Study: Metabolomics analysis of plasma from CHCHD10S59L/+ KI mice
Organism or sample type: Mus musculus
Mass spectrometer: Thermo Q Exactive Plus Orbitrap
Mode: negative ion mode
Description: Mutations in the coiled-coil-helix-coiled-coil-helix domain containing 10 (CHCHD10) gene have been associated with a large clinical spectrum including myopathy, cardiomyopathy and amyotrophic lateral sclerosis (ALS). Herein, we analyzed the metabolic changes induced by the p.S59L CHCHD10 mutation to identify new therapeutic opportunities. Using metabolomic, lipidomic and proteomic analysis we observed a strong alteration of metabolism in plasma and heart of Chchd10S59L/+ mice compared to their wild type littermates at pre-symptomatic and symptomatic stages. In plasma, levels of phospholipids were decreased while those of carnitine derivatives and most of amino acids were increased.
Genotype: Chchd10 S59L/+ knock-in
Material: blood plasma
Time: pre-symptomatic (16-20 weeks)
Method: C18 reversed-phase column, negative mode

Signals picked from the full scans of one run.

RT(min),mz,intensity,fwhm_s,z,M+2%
15.29,409.312,1.7e5,3,-,-
15.29,61.987,1.6e5,10,-,-
15.32,479.302,2.0e5,9,1,-
15.32,237.117,3.8e5,16,-,-
15.32,131.034,3.8e5,4,-,-
15.32,862.584,2.1e5,5,1,-
15.32,842.557,1.7e5,6,-,-
15.33,622.410,1.5e5,13,1,-
15.35,393.173,2.7e5,33,-,-
15.37,114.989,2.1e5,6,-,-
15.39,355.286,2.1e5,2,1,-
15.41,858.553,7.1e5,10,1,-
15.43,146.960,4.7e5,2,-,-
15.43,341.270,4.1e5,2,1,-
15.45,814.526,1.6e5,7,-,-
15.47,383.354,4.9e5,3,1,-
15.48,114.989,2.0e5,5,-,-
15.49,61.987,1.8e5,18,-,-
15.50,114.933,5.2e5,14,-,-
15.52,89.023,6.7e5,15,-,-
15.52,113.023,1.8e5,35,-,-
15.54,114.989,2.0e5,3,-,-
15.55,668.065,3.5e5,54,-,-
15.58,114.989,2.1e5,6,-,-
15.58,840.541,2.1e5,10,-,-
15.58,866.557,1.9e5,6,-,-
15.59,100.932,2.0e5,2,-,-
15.59,863.588,4.9e5,7,-,-
15.60,115.932,3.0e5,3,-,-
15.62,862.584,1.1e6,7,-,-
15.62,112.997,1.6e5,6,-,-
15.62,112.972,2.0e5,7,-,-
15.62,417.341,3.7e5,33,-,-
15.63,844.573,4.1e5,6,1,15
15.63,605.407,1.6e5,2,-,-
15.66,311.296,1.6e5,3,-,-
15.67,667.480,3.1e5,5,1,-
15.67,119.034,1.7e5,7,-,-
15.69,89.023,6.3e5,6,-,-
15.70,114.989,1.9e5,3,-,-
15.71,114.933,4.4e5,8,-,-
15.73,689.501,7.7e5,2,1,13
15.73,643.495,3.2e5,2,1,-
15.73,472.233,2.1e5,14,1,-
15.73,498.291,1.6e5,13,-,-
15.74,92.928,1.9e5,52,-,-
15.74,114.989,1.8e5,2,-,-
15.74,443.230,1.9e5,15,1,-
15.75,861.572,8.3e5,9,-,-
15.75,337.312,1.6e5,3,-,-
15.76,159.946,1.8e5,11,-,-
15.77,693.496,1.7e5,5,1,-
15.77,114.989,1.7e5,2,-,-
15.80,536.389,6.1e5,63,-,-
15.80,621.438,6.6e5,3,1,11
15.80,603.374,2.1e5,10,-,-
15.80,114.989,1.9e5,2,-,-
15.82,114.989,1.9e5,3,-,-
15.85,465.305,4.2e5,54,-,-
15.85,100.932,7.0e5,1,-,-
15.87,842.557,4.3e5,12,-,-
15.88,843.560,2.5e5,12,-,-
15.88,114.989,2.0e5,3,-,-
15.90,89.023,5.6e5,25,-,-
15.92,405.194,2.5e5,25,-,-
15.92,100.925,4.8e5,13,-,-
15.92,114.989,1.9e5,2,-,-
15.94,114.989,1.9e5,4,-,-
15.96,269.213,2.0e5,19,-,-
15.96,173.926,5.5e5,76,-,-
15.96,114.933,4.4e5,6,-,-
15.97,673.483,1.5e5,52,-,-
15.97,846.588,9.3e5,6,1,18
15.99,146.923,1.7e5,7,-,-
16.00,187.097,2.0e5,3,-,-
16.03,114.989,2.1e5,4,-,-
16.04,114.933,4.4e5,5,-,-
16.04,645.511,2.0e5,2,1,-
16.05,744.565,2.3e5,3,-,-
16.08,117.924,4.8e5,11,-,-
16.08,819.561,3.7e5,20,-,-
16.08,114.989,1.9e5,2,-,-
16.09,232.931,1.8e5,24,-,-
16.10,115.907,2.9e5,3,-,-
16.10,112.972,1.6e5,3,-,-
16.12,745.552,7.2e5,8,1,-
16.13,100.925,5.3e5,14,-,-
16.13,114.989,1.6e5,4,-,-
16.15,89.023,4.8e5,3,-,-
16.15,146.923,2.0e5,11,-,-
16.18,114.989,1.8e5,2,-,-
16.19,115.932,2.9e5,3,-,-
16.19,112.997,1.6e5,3,-,-
16.20,114.933,4.4e5,13,-,-
16.24,844.573,7.1e5,14,1,-
16.24,733.552,1.7e5,6,-,-
16.27,217.952,5.5e5,59,-,-
16.27,100.925,4.5e5,2,-,-
16.32,130.983,2.4e5,25,-,-
16.33,100.925,5.3e5,6,-,-
